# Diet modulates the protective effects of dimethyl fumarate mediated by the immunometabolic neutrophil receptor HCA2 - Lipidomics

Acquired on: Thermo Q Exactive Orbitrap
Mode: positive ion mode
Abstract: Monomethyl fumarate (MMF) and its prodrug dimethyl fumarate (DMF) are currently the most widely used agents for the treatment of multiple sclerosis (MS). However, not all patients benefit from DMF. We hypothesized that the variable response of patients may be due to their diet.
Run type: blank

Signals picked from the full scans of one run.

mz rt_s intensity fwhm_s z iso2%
1004.493 509 4.8e4 8 - -
1096.493 509 3.8e4 8 - -
780.636 509 3.5e4 8 - -
1009.506 510 5.9e4 9 - -
1016.469 510 3.9e4 7 - -
721.477 510 2.9e4 6 - -
355.283 513 3.8e4 6 - -
914.593 518 2.1e5 4 - -
981.576 518 2.1e5 14 - -
1034.580 520 2.2e5 16 - -
760.122 521 2.5e5 13 - -
577.559 521 2.4e5 12 - -
903.560 521 2.1e5 13 - -
838.568 521 1.8e5 13 - -
930.590 522 2.3e5 12 - -
946.511 522 1.5e5 15 - -
831.621 524 2.4e5 15 - -
1142.894 532 2.3e5 6 - -
1582.117 532 1.9e5 5 - -
1049.444 532 1.4e5 18 - -
1520.087 533 1.6e5 6 - -
886.445 533 1.5e5 14 - -
829.567 533 1.1e5 18 - -
570.381 533 1.0e5 9 - -
1276.443 533 9.4e4 13 - -
939.485 534 2.2e5 16 - -
1189.834 534 2.1e5 7 - -
796.477 534 1.3e5 17 - -
547.397 534 9.8e4 9 - -
1223.327 534 8.6e4 8 - -
764.633 534 8.5e4 7 - -
1537.107 536 2.5e5 7 2 -
848.490 536 2.4e5 16 1 -
853.501 536 2.3e5 13 - -
1140.473 536 2.0e5 17 - -
1007.472 536 1.9e5 13 - -
346.331 536 1.6e5 15 - -
916.478 536 1.5e5 16 1 -
1560.010 536 1.5e5 6 - -
1197.267 536 1.4e5 9 2 -
